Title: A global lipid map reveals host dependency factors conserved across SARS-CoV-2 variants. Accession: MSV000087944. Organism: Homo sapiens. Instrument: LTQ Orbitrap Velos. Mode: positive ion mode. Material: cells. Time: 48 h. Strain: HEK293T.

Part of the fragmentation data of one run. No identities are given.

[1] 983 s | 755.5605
m/z (Th)|Relative intensity
184.0743|100.0
570.5501|50.8
185.0784|16.5
272.2982|6.2
346.3386|4.2
359.3330|3.6
225.2237|3.5
299.2608|2.9
324.0285|2.7
495.4969|2.1
312.2520|2.1
428.5095|2.0
443.5063|2.0
358.2614|2.0

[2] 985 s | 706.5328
m/z (Th)|Relative intensity
184.0747|100.0
185.0782|27.7
186.0790|11.9
184.0543|2.6

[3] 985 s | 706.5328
m/z (Th)|Relative intensity
184.0307|100.0
185.0445|31.1
186.0700|14.4

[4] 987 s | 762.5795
m/z (Th)|Relative intensity
184.0743|100.0
621.4888|11.7
324.0372|9.6
514.1979|9.6
463.8997|7.8
249.2679|7.0
484.0427|6.8
156.8333|6.5
265.2837|6.5
266.8061|6.3
190.8646|6.3
389.7873|6.2
550.3329|6.0
314.7070|5.8

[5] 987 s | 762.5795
m/z (Th)|Relative intensity
621.5045|100.0
704.5581|56.8
184.0262|27.6
577.5758|21.5
744.6040|19.3
550.4420|16.6
563.5074|15.5
703.5690|13.6
476.2953|9.4
452.4025|9.0
450.3988|5.5
717.7178|4.9
522.2116|4.5
575.4111|4.3

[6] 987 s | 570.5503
m/z (Th)|Relative intensity
272.2992|100.0
225.1859|44.9
254.3001|16.7
553.5093|12.5
135.0793|11.9
328.3241|11.0
149.1153|8.2
207.2476|4.5
158.2058|4.0
371.3265|4.0
137.1636|3.8
123.1300|3.4
268.3084|3.2
283.3528|3.0

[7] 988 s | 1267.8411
m/z (Th)|Relative intensity
1071.5969|100.0
1191.9268|90.9
1210.9084|70.6
1211.7815|69.5
1163.9744|46.6
1209.5026|43.4
1235.7980|30.0
629.2975|27.9
1107.2817|26.9
563.1523|24.7
900.7779|24.7
1194.2896|23.8
1186.0956|23.6
1038.4048|22.1

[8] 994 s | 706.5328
m/z (Th)|Relative intensity
184.0745|100.0
185.0781|26.9
186.0789|12.0

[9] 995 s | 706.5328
m/z (Th)|Relative intensity
184.0151|100.0
185.0125|31.6
186.0061|12.6

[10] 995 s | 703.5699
m/z (Th)|Relative intensity
184.0768|100.0
185.0586|30.5
685.5968|12.8
186.0268|12.6

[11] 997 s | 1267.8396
m/z (Th)|Relative intensity
1192.0591|100.0
1211.6665|94.9
1096.7645|86.4
1097.7953|80.8
1210.6708|76.1
906.2708|64.4
1232.7155|63.6
954.9299|53.2
1161.3173|49.1
930.6843|43.9
417.3322|42.5
981.9552|39.7
1186.3630|39.2
788.6935|33.9

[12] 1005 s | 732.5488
m/z (Th)|Relative intensity
184.0673|100.0
185.0600|26.9
186.0831|10.7

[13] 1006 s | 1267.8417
m/z (Th)|Relative intensity
1097.7067|100.0
931.5635|67.2
1041.9764|66.4
726.5616|53.3
1211.8116|44.6
741.2570|42.4
1230.1279|35.6
1059.7362|30.3
1153.7307|28.2
1234.8324|27.6
1096.5911|26.9
1249.6528|26.4
1061.0640|20.9
641.2186|19.7

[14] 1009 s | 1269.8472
m/z (Th)|Relative intensity
1042.6874|100.0
986.5607|41.7
985.7347|37.4
1097.7948|35.2
1040.7035|32.5
1098.5840|28.2
726.6520|27.5
1099.7438|20.2
968.6852|19.8
1043.7529|19.7
1041.7131|16.0
900.3640|14.3
293.2299|14.1
507.1478|14.1

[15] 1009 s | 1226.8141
m/z (Th)|Relative intensity
1153.7142|100.0
1097.4797|99.5
1152.9790|47.8
1041.4907|44.3
985.4795|8.5
931.6075|8.3
1151.6346|4.1
1040.3422|3.4
875.5652|3.2
1095.6263|2.8
1154.6705|2.3
1098.4375|2.2

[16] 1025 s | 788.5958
m/z (Th)|Relative intensity
184.0743|100.0
603.5378|10.8
508.8254|4.8
419.1701|4.3
123.0089|4.3
275.9007|4.3
330.7797|4.3
361.1055|4.1
138.8171|4.1
561.8281|4.1
233.9237|3.8
253.2848|3.8
209.8075|3.5

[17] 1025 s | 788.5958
m/z (Th)|Relative intensity
603.6268|100.0
730.5587|62.5
647.5497|42.6
183.9882|18.6
770.6174|12.5
732.6729|9.3
771.6101|6.9
602.8870|6.3
729.4637|4.4
610.4801|4.2
475.2958|3.6
589.6304|3.0
533.3596|3.0
696.6496|2.9

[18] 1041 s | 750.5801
m/z (Th)|Relative intensity
692.5775|100.0
609.5155|44.8
184.0807|38.0
691.6072|19.1
565.5659|15.2
732.5403|8.3
707.5806|6.1
564.6746|5.5
496.3489|5.3
688.6753|5.3
477.5222|4.7
577.7241|4.5
359.3853|4.4
733.5653|4.0

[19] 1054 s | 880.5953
m/z (Th)|Relative intensity
793.4794|100.0
184.0741|18.0
509.2095|16.4
740.2081|5.5
819.8776|5.5
465.2405|5.0
615.0522|5.0
767.5676|4.9
871.7194|4.9
564.8320|4.6
274.8053|4.3
489.5785|4.3
95.0562|4.3
309.9372|4.2

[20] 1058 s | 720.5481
m/z (Th)|Relative intensity
184.0743|100.0
185.0779|25.6
186.0788|10.4
720.5457|9.0

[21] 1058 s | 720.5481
m/z (Th)|Relative intensity
184.0262|100.0
185.0237|27.1
186.0531|12.6
596.5990|5.3
702.5574|2.5

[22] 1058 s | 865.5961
m/z (Th)|Relative intensity
680.5913|100.0
847.5663|24.3
780.6309|19.4
865.5993|12.6
679.6466|10.9
481.4099|6.0
581.4221|4.2
806.7106|4.1
767.6968|3.7
586.4619|3.7
748.8340|3.5
605.5398|3.1
754.5920|2.7
287.0407|2.4

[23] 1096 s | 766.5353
m/z (Th)|Relative intensity
184.0745|100.0
146.9827|60.0
583.4732|45.8
561.4910|23.0
707.4659|12.4
625.5140|12.4
340.2949|5.6
339.2932|3.7
766.5448|3.7
95.0859|3.1
341.2997|3.0
135.1175|2.5
291.2353|2.4
109.1017|2.2

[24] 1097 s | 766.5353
m/z (Th)|Relative intensity
707.4332|100.0
625.5480|91.8
583.5089|20.8
624.5872|14.5
184.0210|10.1
623.5598|9.2
749.5406|6.3
708.0846|4.1
748.8091|2.6
626.1638|2.2

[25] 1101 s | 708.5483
m/z (Th)|Relative intensity
184.0744|100.0
185.0780|27.1
186.0788|11.6

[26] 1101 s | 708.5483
m/z (Th)|Relative intensity
184.0375|100.0
185.0351|27.9
186.0490|11.6

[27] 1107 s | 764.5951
m/z (Th)|Relative intensity
623.4912|100.0
706.5526|40.4
184.0431|39.4
746.6174|15.6
579.6200|6.3
524.4297|4.5
624.1378|4.2
734.4903|2.8

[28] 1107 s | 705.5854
m/z (Th)|Relative intensity
184.0744|100.0
185.0780|25.1
186.0786|13.6
184.0978|2.4
124.9999|2.0

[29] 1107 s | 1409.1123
m/z (Th)|Relative intensity
889.5488|100.0
706.5509|76.7
703.5873|56.2
720.5702|9.2
717.6327|2.9
887.8376|2.7
886.7677|2.5
704.7132|2.4
890.3030|2.3

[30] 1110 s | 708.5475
m/z (Th)|Relative intensity
184.0746|100.0
185.0782|27.4
186.0789|12.0

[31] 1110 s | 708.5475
m/z (Th)|Relative intensity
184.0571|100.0
185.0604|29.8
186.0677|14.7

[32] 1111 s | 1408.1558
m/z (Th)|Relative intensity
704.6160|100.0
887.6943|81.5
703.6515|49.1
705.5975|40.8
888.6892|37.5
886.5740|26.0
718.7822|5.1
686.6206|2.9
702.5741|2.9
717.7323|2.2
889.3235|2.0

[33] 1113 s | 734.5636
m/z (Th)|Relative intensity
184.0214|100.0
185.0048|26.5
186.0110|11.0

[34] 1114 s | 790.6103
m/z (Th)|Relative intensity
649.4935|100.0
184.0237|63.5
732.5351|55.9
605.6899|39.0
610.7122|19.2
262.2831|11.1
604.6662|10.0
524.3881|6.0
628.6461|5.6
506.4794|3.7
591.5948|3.2
730.5557|2.9
772.8013|2.7
456.9496|2.2

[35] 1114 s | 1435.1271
m/z (Th)|Relative intensity
915.5911|100.0
732.5659|78.5
703.5992|51.7
746.6734|9.3
733.2622|3.1
717.6739|2.6

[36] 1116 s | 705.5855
m/z (Th)|Relative intensity
184.0745|100.0
185.0780|31.0
186.0789|11.8

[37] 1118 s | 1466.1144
m/z (Th)|Relative intensity
733.6286|100.0
732.6439|71.2
734.5863|54.8
747.6076|14.9
748.6014|8.7
746.5896|8.5
1406.9633|6.4
916.7239|5.7
917.7294|3.8
915.6460|3.3

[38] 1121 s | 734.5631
m/z (Th)|Relative intensity
184.0812|100.0
185.0741|31.0
186.0992|10.8

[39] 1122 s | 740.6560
m/z (Th)|Relative intensity
184.0430|100.0
185.0341|28.5
722.6865|14.5
186.0704|11.6
599.6008|6.3
681.5328|2.6
721.9349|2.5

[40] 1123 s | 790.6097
m/z (Th)|Relative intensity
732.6124|100.0
184.0510|80.1
649.6094|19.2
605.5775|15.9
524.3433|8.5
731.9230|7.7
604.5765|2.9
506.3521|2.6

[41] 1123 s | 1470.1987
m/z (Th)|Relative intensity
915.6066|100.0
732.4965|97.9
738.6473|62.1
914.8748|18.3
746.5089|10.9
738.0018|9.4
752.6940|3.8
720.6607|2.9
733.5128|2.8
835.5571|2.3
1411.0364|2.1

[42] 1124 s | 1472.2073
m/z (Th)|Relative intensity
916.6172|100.0
733.5911|80.0
917.5692|69.8
739.6420|62.6
915.6128|57.6
732.5449|50.8
738.6693|38.2
734.5751|37.2
740.6385|35.1
747.5541|8.3
748.5409|6.5
753.6656|3.2
722.7659|3.0
746.5082|3.0

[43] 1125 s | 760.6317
m/z (Th)|Relative intensity
184.0743|100.0
577.5660|92.1
701.5591|47.7
185.0779|22.7
146.9826|11.4
186.0787|8.4
760.6353|4.3
555.5839|2.4

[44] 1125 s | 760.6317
m/z (Th)|Relative intensity
701.5065|100.0
702.1285|93.2
184.0453|19.7
577.5787|5.6
185.0317|3.9

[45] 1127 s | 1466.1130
m/z (Th)|Relative intensity
733.5530|100.0
732.5514|57.6
734.5408|53.8
747.5582|13.1
746.5006|8.3
748.5802|7.6
916.5768|6.6
1407.1573|6.2
731.8958|4.9
915.6107|4.8
917.5737|3.9

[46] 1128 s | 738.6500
m/z (Th)|Relative intensity
184.0288|100.0
185.0472|17.0
721.6666|13.6

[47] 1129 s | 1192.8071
m/z (Th)|Relative intensity
1063.6761|100.0
1007.4576|90.7
1045.7213|61.5
1119.6359|58.2
989.6263|44.9
1118.9603|39.8
897.7795|36.5
1101.8311|28.3
1006.1530|26.7
841.6461|21.8
895.3636|21.2
1062.2749|20.3
899.6700|18.3
1118.0969|18.1

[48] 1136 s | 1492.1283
m/z (Th)|Relative intensity
759.6219|100.0
733.6113|79.9
758.6268|54.5
732.6104|50.1
760.6392|47.3
734.6238|39.7
773.7260|13.4
747.6173|12.4
1433.2024|10.3
746.5618|7.4
772.6538|6.9
748.6865|6.7
774.7106|6.1
943.7169|4.8

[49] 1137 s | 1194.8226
m/z (Th)|Relative intensity
841.1327|100.0
729.2029|78.2
731.4553|73.3
785.3815|68.8
784.5038|59.9
897.1042|55.8
675.3970|50.0
619.3311|28.9
563.2661|25.2
839.6208|23.4
899.6732|15.3
787.4285|15.0
727.7119|14.1
843.5268|12.7

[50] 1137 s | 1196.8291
m/z (Th)|Relative intensity
564.2344|100.0
732.4234|73.1
563.2312|69.5
676.3607|65.4
620.2975|60.9
219.1758|55.0
733.4264|54.8
565.2377|46.6
677.3634|44.9
619.2944|33.1
675.3571|30.3
621.3006|30.0
901.6157|28.7
731.4206|26.9

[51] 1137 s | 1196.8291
m/z (Th)|Relative intensity
842.3132|100.0
841.1203|93.8
785.5926|78.8
786.4554|77.9
730.2524|71.3
732.4556|67.3
898.3181|55.7
731.3849|54.4
729.2368|53.8
676.4058|42.7
843.3470|40.3
784.6901|33.3
675.4102|30.7
787.4058|30.0

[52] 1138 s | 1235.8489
m/z (Th)|Relative intensity
951.4460|100.0
843.6215|76.9
1122.8759|76.4
1192.9595|66.6
898.7160|39.6
1176.9948|36.9
1137.8406|24.8
754.6806|17.7
907.9586|4.9

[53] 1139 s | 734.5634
m/z (Th)|Relative intensity
184.0849|100.0
185.0638|29.0
186.0285|11.2
482.4296|3.0

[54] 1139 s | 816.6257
m/z (Th)|Relative intensity
758.6451|100.0
631.5787|53.6
675.5974|14.6
757.5998|13.1
756.6301|6.2
184.1040|6.0
630.6602|5.4
629.6464|3.9
476.4329|3.4
773.5402|3.0
560.5083|2.5
797.7203|2.3
676.2222|2.3
632.4490|2.3

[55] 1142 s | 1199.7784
m/z (Th)|Relative intensity
921.6818|100.0
922.6970|51.1
899.7658|13.1
788.4816|10.6
900.7609|10.0
732.4658|9.0
843.5037|8.8
845.4050|8.4
733.4147|7.7
789.4088|7.4
787.4709|7.4
844.3873|7.2
734.4620|6.5
899.0797|5.5

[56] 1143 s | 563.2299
m/z (Th)|Relative intensity
457.2691|100.0
249.1642|44.5
231.1269|33.4
397.2336|33.2
149.0518|21.8
159.1110|21.4
201.1174|21.2
379.2191|19.7
213.0882|19.1
415.2533|18.2
171.0957|14.1
189.1176|9.5
349.1969|8.7
219.0998|7.3

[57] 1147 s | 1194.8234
m/z (Th)|Relative intensity
729.1684|100.0
731.4185|92.9
785.2988|89.6
841.3930|80.4
675.3422|65.0
784.6173|61.8
840.7501|60.6
897.5281|38.9
619.2938|38.6
563.2465|35.8
896.9054|25.5
899.5855|21.3
787.4300|20.0
839.7985|17.9

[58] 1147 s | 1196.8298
m/z (Th)|Relative intensity
564.2352|100.0
732.4299|59.5
563.2340|57.0
733.4177|48.6
620.2943|46.7
676.3727|44.9
219.1750|43.4
677.3736|31.5
901.6172|30.6
565.2397|29.8
184.0717|24.4
675.3559|24.1
619.2944|23.2
731.4326|22.9

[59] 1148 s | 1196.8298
m/z (Th)|Relative intensity
842.4429|100.0
785.6935|86.6
786.5170|76.5
841.3714|74.7
730.3260|69.0
732.4758|66.9
731.3799|64.6
843.3853|57.2
787.4147|56.6
676.4006|53.7
729.3527|52.4
897.7667|46.1
898.5506|39.3
733.4886|36.0

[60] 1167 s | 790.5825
m/z (Th)|Relative intensity
605.5896|100.0
184.0372|43.1
649.5674|18.8
746.5377|18.2
648.5573|16.3
747.5244|6.9
550.3558|5.3
745.5286|3.1

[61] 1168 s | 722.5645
m/z (Th)|Relative intensity
184.0744|100.0
185.0779|27.4
186.0787|11.9
722.5601|4.6
184.0538|2.6

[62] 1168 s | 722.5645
m/z (Th)|Relative intensity
184.0085|100.0
185.0267|26.8
185.9996|12.9
598.4952|10.7
705.5264|3.3

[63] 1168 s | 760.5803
m/z (Th)|Relative intensity
184.0745|100.0
185.0781|23.5
186.0789|9.4

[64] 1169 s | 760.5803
m/z (Th)|Relative intensity
184.0494|100.0
185.0453|21.3
186.0321|7.9
701.5320|6.7
717.5052|3.3
478.3235|2.1

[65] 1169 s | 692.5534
m/z (Th)|Relative intensity
184.0744|100.0
185.0780|26.5
186.0788|10.9
692.5554|10.2
269.2493|2.5

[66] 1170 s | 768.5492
m/z (Th)|Relative intensity
146.9828|100.0
184.0745|77.2
585.4891|61.7
563.5070|45.2
709.4823|24.9
627.5304|10.3
185.0780|5.9
340.2948|3.1
427.2249|2.6
339.2916|2.2

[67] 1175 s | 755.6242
m/z (Th)|Relative intensity
184.0744|100.0
185.0779|25.0
186.0788|11.0
755.6258|3.2
184.0541|2.5

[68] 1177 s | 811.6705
m/z (Th)|Relative intensity
753.5262|100.0
184.0145|33.6
714.6367|15.8
794.4583|9.3
184.9826|4.1
724.7093|4.1
529.2521|3.6
627.6794|3.6
185.9668|3.5
769.4742|3.2
506.2886|2.6
208.1292|2.4
754.3777|2.3
528.3029|2.1

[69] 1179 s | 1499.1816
m/z (Th)|Relative intensity
753.5757|100.0
746.5900|96.5
760.6686|13.4
767.6650|12.4
929.6246|5.9
1440.1995|5.3
936.7791|4.6
747.6085|2.6
754.3676|2.0

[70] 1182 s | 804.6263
m/z (Th)|Relative intensity
184.0743|100.0
619.5685|11.9
605.5557|10.3
95.0858|5.0
663.5393|4.1
439.9039|2.8
603.5109|2.7
266.2334|2.5
265.2545|2.5
312.0572|2.4
444.0456|2.3
539.1116|2.3
358.9091|2.2
100.0148|2.2

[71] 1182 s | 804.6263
m/z (Th)|Relative intensity
746.6855|100.0
619.5923|64.2
605.5797|52.4
663.5844|43.5
184.1260|12.2
745.5496|9.7
631.6117|4.6
761.4836|4.6
662.0107|2.1
768.6026|2.1

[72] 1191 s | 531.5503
m/z (Th)|Relative intensity
271.3139|100.0
289.3249|17.3
259.3133|12.7
513.5405|4.5
184.0685|3.8
105.0009|3.3
491.8856|2.8
110.8715|2.4
499.8533|2.2
309.0717|2.1
210.0056|2.1
101.9072|2.1
97.0707|2.0

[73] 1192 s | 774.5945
m/z (Th)|Relative intensity
184.0462|100.0
185.0546|22.4
390.2536|13.5
186.0358|6.9
730.5964|5.3
385.3517|4.8
650.5064|3.4
756.5767|3.0
731.5775|2.3

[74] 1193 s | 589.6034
m/z (Th)|Relative intensity
513.6981|100.0
531.5057|66.9
532.1104|10.4
491.6008|9.1
149.0924|8.3
428.5140|8.1
233.2544|7.0
356.4334|5.9
265.2952|5.6
537.6047|3.5
321.2587|2.9
388.0055|2.7

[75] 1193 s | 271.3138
m/z (Th)|Relative intensity
96.1002|100.0
124.1091|82.4
81.0669|65.7
95.0970|46.1
77.0245|35.3
253.2956|31.7
242.1996|23.2
80.0683|22.6
123.1124|20.2

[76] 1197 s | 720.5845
m/z (Th)|Relative intensity
184.0745|100.0
185.0780|25.7
186.0789|10.4

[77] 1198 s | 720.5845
m/z (Th)|Relative intensity
184.0726|100.0
185.0662|28.2
186.0505|10.8
677.4275|3.9

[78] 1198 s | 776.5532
m/z (Th)|Relative intensity
391.2976|100.0
390.2891|71.2
392.3010|48.7
386.3017|41.5
758.5463|30.2
387.2746|24.9
716.5458|20.2
385.2879|18.1
717.5417|12.7
635.5366|9.4
733.6092|8.4
184.0497|6.0
757.6365|3.1
592.6100|2.7

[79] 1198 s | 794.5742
m/z (Th)|Relative intensity
735.4556|100.0
184.0262|30.8
611.5073|19.9
185.0439|8.3
186.1056|3.4
553.4488|2.1
554.3949|2.0

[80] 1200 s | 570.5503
m/z (Th)|Relative intensity
272.2658|100.0
225.1741|46.0
254.2588|20.8
328.3256|13.4
496.5198|11.6
135.0550|8.1
149.0806|6.4
121.0174|5.5
207.1523|4.6
137.1676|4.5
123.1310|4.2
158.2016|3.8
163.0883|3.7
172.1866|3.4

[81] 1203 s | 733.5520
m/z (Th)|Relative intensity
164.0093|100.0
570.5505|80.1
592.5325|79.3
120.9668|46.4
690.5099|23.5
184.0743|12.4
448.2840|7.2
733.5526|6.3
145.9986|5.0
401.2081|3.6
225.2226|3.1
272.2980|3.1
419.2188|3.0
610.5436|2.9

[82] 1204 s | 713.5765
m/z (Th)|Relative intensity
572.5568|100.0
571.5557|15.6
570.5441|13.8
225.2232|4.1
272.2978|2.9
95.0860|2.1
688.0692|2.0
146.9820|2.0

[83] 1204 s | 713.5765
m/z (Th)|Relative intensity
572.5736|100.0
571.6108|15.4
570.5707|10.8

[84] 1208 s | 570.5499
m/z (Th)|Relative intensity
272.2833|100.0
225.1665|53.2
254.2515|26.8
328.2510|18.9
496.5160|12.7
121.0347|9.1
135.0414|9.1
123.0791|8.3
149.1142|6.4
163.0692|4.9
137.1245|4.8
158.1528|4.6
271.3173|4.3
172.2107|3.5

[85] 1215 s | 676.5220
m/z (Th)|Relative intensity
312.2630|100.0
313.2659|70.9
311.2597|65.4
535.5114|11.2
365.2655|11.1
267.2889|8.1
266.2856|7.9
364.2635|7.6
366.2689|7.2
95.0860|4.4
97.1016|4.0
135.1176|3.9
121.1015|3.4
109.1015|3.1

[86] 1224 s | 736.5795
m/z (Th)|Relative intensity
184.0743|100.0
185.0779|25.6
186.0786|10.6

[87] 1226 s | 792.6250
m/z (Th)|Relative intensity
651.5909|100.0
734.6542|73.3
733.5224|37.6
607.6254|30.5
184.0605|26.7
774.7385|5.3
749.4320|5.1
606.7629|5.0
605.5896|3.3
652.3807|2.5

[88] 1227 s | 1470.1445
m/z (Th)|Relative intensity
735.5723|100.0
734.5887|64.9
736.5538|49.1
749.5609|17.2
750.5923|8.8
748.5889|6.7
918.6666|6.2
1411.0951|6.0
919.6156|5.2
917.6123|3.6

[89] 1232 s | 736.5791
m/z (Th)|Relative intensity
184.0742|100.0
185.0779|26.0
186.0785|10.9

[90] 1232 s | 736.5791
m/z (Th)|Relative intensity
184.0594|100.0
185.0463|25.6
186.0676|13.3

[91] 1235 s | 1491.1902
m/z (Th)|Relative intensity
943.5784|100.0
760.5249|79.7
731.5582|50.6
774.5311|8.9
730.7209|8.3
942.2266|4.3
761.5790|3.2
745.5715|3.2
713.5520|2.1
